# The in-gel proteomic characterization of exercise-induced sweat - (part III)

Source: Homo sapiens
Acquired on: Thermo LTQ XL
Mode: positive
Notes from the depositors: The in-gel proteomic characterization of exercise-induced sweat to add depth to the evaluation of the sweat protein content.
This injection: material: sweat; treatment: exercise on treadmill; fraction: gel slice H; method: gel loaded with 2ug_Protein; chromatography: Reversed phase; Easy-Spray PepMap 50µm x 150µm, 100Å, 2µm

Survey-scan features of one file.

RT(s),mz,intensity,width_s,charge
2336,1003.478,1.9e4,72,-
2336,1206.321,1.4e4,57,-
2336,361.024,8.9e3,56,-
2344,984.867,3.4e4,121,-
2344,967.658,3.1e4,121,-
2344,970.659,3.0e4,96,1
2344,1320.680,2.9e4,96,1
2344,1034.570,1.9e4,113,-
2344,704.872,1.8e4,72,-
2344,957.854,1.8e4,121,-
2344,996.495,1.6e4,65,-
2352,987.670,2.8e4,165,-
2352,943.655,2.4e4,81,-
2352,960.856,2.2e4,106,-
2360,987.471,2.9e4,65,-
2360,966.863,1.6e4,64,-
2360,991.453,1.1e4,64,-
2367,890.935,3.3e4,24,-
2367,744.071,3.1e4,56,-
2367,995.998,3.1e4,113,-
2367,458.186,3.0e4,48,-
2367,1110.255,2.5e4,40,-
2367,904.440,2.3e4,64,-
2367,590.323,2.0e4,99,-
2367,1004.485,1.7e4,105,-
2367,744.743,1.7e4,40,-
2367,371.314,1.6e4,603,-
2367,1006.487,1.3e4,88,-
2367,1011.464,1.3e4,72,-
2375,1136.784,3.1e4,48,-
2375,985.067,2.5e4,81,-
2375,577.125,1.1e4,98,-
2392,971.957,3.2e4,41,-
2408,964.947,2.1e4,49,-
2408,992.458,1.8e4,68,-
2408,980.520,9.5e3,33,2
2416,892.433,3.3e4,75,-
2416,838.175,3.2e4,68,-
2416,1118.518,3.0e4,25,-
2416,838.424,2.7e4,51,-
2416,976.851,2.1e4,50,-
2416,1119.022,1.9e4,51,-
2416,1041.002,1.6e4,75,3
2416,1041.169,1.5e4,108,-
2416,971.258,1.3e4,84,-
2416,1142.533,1.2e4,68,-
2416,840.939,1.0e4,84,-
2425,851.796,3.3e4,26,-
2425,890.572,3.2e4,141,-
2425,979.855,2.3e4,59,-
2425,893.146,1.6e4,84,-
2425,1116.902,1.5e4,51,-
2425,878.437,1.3e4,92,-
2433,1043.340,2.1e4,34,2
2433,991.806,1.7e4,108,-
2433,980.254,1.4e4,76,-
2442,985.253,3.0e4,99,-
2442,985.852,1.9e4,83,-
2442,986.053,1.8e4,92,-
2442,1039.001,1.2e4,100,-
2450,605.791,2.7e4,59,-
2450,1110.542,2.4e4,68,-
2450,719.853,2.0e4,68,-
2450,1046.562,1.2e4,51,-
2450,707.422,1.1e4,59,-
2459,993.638,3.0e4,34,3
2459,1204.826,1.4e4,50,-
2459,431.083,9.5e3,116,-
2468,1192.570,2.8e4,58,-
2468,890.858,2.3e4,158,-
2468,1192.366,1.4e4,42,-
2476,986.256,1.2e4,50,-
2476,577.126,9.8e3,91,-
2484,832.981,2.4e4,74,-
2484,987.855,2.0e4,115,1
2484,504.106,1.1e4,132,-
2492,852.993,2.7e4,82,-
2492,999.860,1.8e4,40,-
2492,853.195,1.8e4,82,-
2500,829.611,3.3e4,24,-
2500,1213.596,2.8e4,24,-
2500,985.654,2.8e4,91,-
2500,1030.481,2.7e4,32,-
2500,485.234,2.6e4,40,-
2500,1036.550,2.5e4,40,-
2500,503.244,2.5e4,32,-
2500,921.430,2.4e4,32,2
2500,602.312,2.3e4,40,-
2500,875.427,2.0e4,82,-
2500,404.176,1.9e4,49,-
2500,835.393,1.7e4,108,-
2500,696.345,1.6e4,57,-
2500,360.026,1.4e4,166,-
2500,582.301,1.3e4,40,-
2500,972.452,1.2e4,49,-
2500,435.233,1.1e4,57,-
2500,855.396,8.7e3,66,-
2508,985.052,1.7e4,90,-
2508,1207.906,9.3e3,82,-
2516,658.236,1.1e4,50,-
2524,799.046,2.8e4,50,-
2524,1162.569,1.8e4,75,-
2533,913.809,2.8e4,34,-
2533,1404.032,2.1e4,41,-
2533,935.982,1.3e4,92,-
2541,1039.470,2.9e4,33,-
2541,1199.577,2.2e4,50,-
2541,999.532,2.2e4,50,-
2541,1000.031,1.2e4,66,-
2541,932.982,9.0e3,41,-
2541,1363.416,7.0e3,33,-
2550,906.180,1.7e4,75,-
2550,890.716,1.6e4,75,-
2550,1330.605,1.4e4,66,-
2550,1043.504,1.3e4,83,-
2558,905.929,2.5e4,91,-
2558,1406.634,1.3e4,75,-
2566,936.482,1.4e4,66,-
2574,803.562,2.6e4,25,-
2574,937.152,1.9e4,58,-
2574,915.076,1.3e4,50,-
2582,988.524,1.4e4,34,-
2582,788.272,1.0e4,33,-
2591,876.420,1.1e4,58,-
2624,908.068,3.1e4,33,-
2624,908.266,2.4e4,33,-
2655,803.417,3.1e4,97,-
2758,1016.537,2.9e4,35,2
2758,973.977,2.8e4,83,-
2765,943.817,3.0e4,44,-
2786,1033.763,3.0e4,36,-
2786,944.224,2.9e4,54,-
2808,1182.939,2.7e4,71,-
2825,1111.183,3.0e4,47,-
2833,1140.590,2.7e4,120,-
2833,1114.976,2.5e4,64,-
2842,944.291,3.1e4,87,-
2849,1121.774,2.5e4,55,-
2849,589.796,2.4e4,55,-
2857,904.264,3.3e4,54,-
2857,943.895,3.1e4,103,-
2857,1112.172,3.0e4,38,-
2857,877.465,2.4e4,70,-
2857,1120.970,2.2e4,79,-
2864,1015.323,3.4e4,110,-
2864,1208.633,3.4e4,104,-
2864,1103.773,3.1e4,113,-
2871,1067.350,3.2e4,72,-
2871,1000.750,2.2e4,80,-
2871,1402.210,2.1e4,81,-
2871,934.308,2.0e4,72,-
2871,936.633,2.0e4,66,-
2871,949.655,1.8e4,49,3
2880,1104.168,2.6e4,56,-
2880,959.496,2.3e4,66,-
2887,1070.313,2.9e4,33,-
2887,1103.968,2.8e4,111,-
2887,1121.172,2.5e4,64,-
2887,1179.860,2.4e4,88,-
2887,1032.051,2.3e4,47,-
2887,1111.227,2.1e4,73,-
2887,1268.655,1.3e4,74,-
2895,1151.092,3.4e4,41,-
2895,1092.322,1.8e4,55,2
2904,877.863,3.2e4,58,-
2904,1104.774,2.7e4,80,-
2904,1397.216,2.5e4,81,-
2904,793.126,2.3e4,66,-
2904,947.987,2.1e4,57,-
2904,915.278,2.0e4,49,-
2904,1060.551,1.7e4,124,-
2913,949.820,2.0e4,89,-
2913,1067.952,1.4e4,65,-
2921,657.232,2.1e4,187,-
2921,1104.570,1.6e4,98,-
2921,371.315,1.4e4,600,-
2929,1344.068,2.2e4,73,-
2929,1167.104,1.7e4,57,-
2929,1344.264,1.7e4,56,-
2929,1242.972,1.6e4,57,-
2929,934.139,1.3e4,80,-
2937,1135.790,2.9e4,136,-
2937,1045.346,2.5e4,72,-
2937,937.150,2.4e4,31,-
2937,1065.353,1.6e4,31,-
2945,357.066,1.6e4,578,-
2945,360.027,1.2e4,561,-
2953,1036.559,2.4e4,24,-
2953,1038.545,1.6e4,72,-
2953,1208.128,1.5e4,40,-
2953,1243.638,1.2e4,106,-
2961,366.138,1.0e4,114,-
2977,1038.141,1.5e4,74,-
2977,947.229,1.4e4,90,-
2977,1048.149,1.1e4,58,-
2977,916.808,1.0e4,90,-
2977,431.084,1.0e4,584,-
2977,1292.336,6.0e3,91,-
2985,1208.205,2.8e4,34,-
2985,1069.957,1.0e4,74,-
2985,1038.740,6.6e3,75,-
2993,1104.167,9.5e3,82,-
3002,1243.304,1.3e4,74,-
3002,1208.877,1.0e4,58,-
3002,1308.436,8.8e3,67,-
3010,1070.562,7.3e3,59,-
3010,432.884,6.9e3,334,-
3010,921.768,6.8e3,100,-
3010,923.082,6.4e3,158,-
3010,1309.185,5.7e3,83,-
3027,872.459,9.3e3,41,-
3036,923.416,3.4e3,66,-
3044,1380.640,6.5e3,75,-
3052,884.140,6.8e3,75,-
3060,418.112,5.2e3,58,-
3068,920.818,3.1e4,50,1
3068,932.727,4.8e3,91,-
3076,943.475,7.2e3,42,-
3076,950.496,6.6e3,42,-
3085,1148.541,2.7e4,26,-
3094,418.994,6.9e3,530,-
3102,417.032,5.2e3,333,-
3102,1120.565,3.9e3,75,-
3110,927.760,7.8e3,33,-
3110,1004.040,3.9e3,108,-
3110,490.054,2.6e3,117,-
3119,1391.223,1.1e4,41,-
3119,430.887,6.7e3,439,-
3119,922.749,6.5e3,92,-
3119,1384.128,6.0e3,58,2
3119,1299.839,4.9e3,174,-
3127,1390.473,5.7e3,84,-
3127,1036.529,5.2e3,58,-
3127,1292.839,4.7e3,83,-
3127,1386.608,4.2e3,58,-
3127,922.095,3.6e3,66,-
3135,917.417,1.9e4,49,3
3135,1375.623,1.1e4,41,2
3151,1037.535,9.1e3,75,-
3151,931.314,4.0e3,41,-
3151,1333.110,3.8e3,75,-
3160,373.097,3.8e3,390,-
3160,1138.835,2.9e3,50,-
3169,1166.472,9.7e3,124,2
3169,924.744,5.3e3,67,-
3169,927.088,4.1e3,75,-
3169,901.865,3.2e3,66,-
3177,1107.372,4.2e3,100,-
3186,1116.178,2.0e4,33,-
3186,1390.972,2.0e4,100,-
3186,371.100,1.9e4,587,1
3186,1037.421,1.4e4,42,-
3186,1166.345,1.4e4,42,2
3186,1166.597,1.2e4,41,2
3186,1036.977,6.1e3,58,-
3194,1166.723,1.2e4,66,-
3194,1047.551,5.4e3,50,-
3194,1036.867,5.0e3,166,-
3202,415.036,2.3e4,635,-
3202,430.087,1.4e4,586,-
3218,923.483,3.0e3,49,-
3218,419.994,1.8e3,49,-
3226,1300.091,5.7e3,64,-
3243,1292.585,5.0e3,64,-
3251,1074.443,2.0e4,24,-
3251,434.882,2.5e3,94,-
3260,933.477,1.1e4,53,-
3260,1391.471,1.1e4,28,-
3260,1117.579,3.6e3,77,-
3266,446.145,1.2e4,43,-
3266,504.106,8.8e3,522,-
3266,1167.226,3.7e3,28,-
3271,519.137,7.1e3,389,-
3271,578.125,4.3e3,285,-
3271,452.161,3.8e3,54,-
3271,593.156,3.1e3,125,-
3287,1037.756,7.6e3,86,-
3287,928.816,4.4e3,81,-
3287,1536.185,2.7e3,42,-
3295,489.054,7.2e3,522,-
3295,1292.337,4.1e3,48,2
3295,946.990,3.8e3,126,-
3295,579.121,3.4e3,256,-
3303,1037.088,7.5e3,143,-
3303,1009.041,3.1e3,58,-
3303,432.084,2.6e3,34,-
3311,1037.310,8.1e3,100,-
3311,929.816,5.4e3,160,-
3311,366.139,4.0e3,82,-
3311,1117.377,3.7e3,88,-
3319,356.068,2.1e4,635,-
3319,422.289,1.3e4,25,-
3319,369.242,1.0e4,33,-
3319,427.244,7.6e3,33,-
3319,387.252,6.6e3,33,-
3319,1299.842,6.5e3,42,-
3319,878.436,4.7e3,164,-
3321,926.484,2.7e3,33,-
3329,1207.575,4.0e3,90,-
3335,361.024,8.0e3,513,-
3335,1114.180,5.5e3,80,-
3335,1390.472,5.2e3,87,1
3335,1300.093,3.2e3,41,-
3352,389.268,3.1e4,33,1
3352,435.234,1.5e4,57,-
3352,920.818,4.6e3,56,-
3352,923.308,3.6e3,109,-
3352,651.144,3.5e3,101,-
3359,815.211,2.5e3,27,-
3359,475.002,2.3e3,50,-
3367,367.992,5.2e3,281,-
3367,1116.982,3.6e3,90,-
3371,577.125,7.8e3,530,-
3371,1167.101,6.5e3,53,-
3371,404.240,5.5e3,23,-
3371,1036.865,4.4e3,34,3
3377,921.096,4.2e3,30,-
3377,1038.974,3.2e3,54,-
3385,1166.472,6.3e3,62,-
3385,982.934,3.0e3,42,2
3390,1101.563,1.4e4,16,2
3390,1109.577,3.1e3,38,-
3390,593.156,2.8e3,76,-
3401,393.297,7.5e3,464,-
3404,391.208,4.9e3,24,-
3413,925.813,4.1e3,115,-
3421,1135.988,2.8e3,50,-
3421,434.882,2.2e3,96,-
3429,416.035,7.8e3,522,-
3429,1167.224,6.2e3,69,-
3429,483.932,4.8e3,53,-
3429,931.149,4.1e3,123,-
3429,779.951,3.6e3,69,-
3436,445.119,1.8e4,612,1
3436,1116.778,4.9e3,61,-
3436,372.318,4.1e3,78,-
3436,651.144,3.5e3,77,-
3436,1391.727,3.2e3,66,-
3436,741.193,2.2e3,58,-
3442,358.065,2.5e3,96,-
3451,1111.080,5.7e3,115,-
3451,366.138,2.5e3,79,-
3458,503.106,2.2e4,612,-
3458,924.481,6.5e3,77,-
3458,1109.976,5.7e3,70,-
3458,947.158,4.5e3,70,-
3458,475.002,2.7e3,77,-
3466,1113.979,8.1e3,48,-
3466,1115.777,5.4e3,70,-
3474,1113.781,2.0e4,78,-
3474,1299.593,8.3e3,33,-
3474,983.434,6.2e3,33,-
3474,1207.240,6.2e3,40,3
3474,371.162,5.3e3,86,-
3474,1107.370,4.2e3,106,-
3483,353.247,2.0e4,40,-
3483,1292.087,1.2e4,41,2
3483,1292.339,9.5e3,56,2
3483,1390.473,9.4e3,24,-
3483,381.224,9.3e3,33,-
3483,1041.509,6.7e3,40,-
3483,920.762,5.3e3,40,-
3483,428.890,4.2e3,422,-
3491,435.234,1.6e4,62,-
3491,1299.842,1.0e4,70,2
3491,367.210,3.7e3,44,-
3499,351.216,3.4e4,30,-
3499,369.226,2.3e4,30,-
3499,353.229,2.0e4,30,-
3499,424.305,1.8e4,40,-
3506,371.279,3.3e4,28,-
3506,411.271,2.7e4,36,-
3506,409.255,6.3e3,36,-
3513,395.242,1.5e4,44,-
3520,369.263,3.3e4,22,-
3520,496.302,4.7e3,22,-
3535,367.245,1.6e4,38,-
3543,796.544,1.2e4,25,1
3543,707.453,6.1e3,25,-
3551,603.408,2.6e4,33,-
3551,854.585,1.4e4,34,1
3551,801.494,5.4e3,33,-
3551,840.567,3.8e3,33,-
3559,355.283,1.3e4,34,1
3559,942.633,5.7e3,34,-
3559,397.291,4.8e3,50,-
3559,824.539,4.7e3,42,-
3559,538.341,3.3e3,34,-
3559,903.562,3.2e3,34,1
3568,722.502,2.8e4,25,-
3568,640.409,2.6e4,34,-
3568,771.483,1.7e4,25,1
3568,766.528,1.4e4,25,1
3568,395.275,8.4e3,34,-
3568,815.510,8.2e3,25,-
3568,881.578,7.5e3,25,1
3568,810.554,7.0e3,25,1
3568,706.478,6.5e3,51,-
3568,898.608,3.6e3,42,-
3568,373.294,3.0e3,42,-
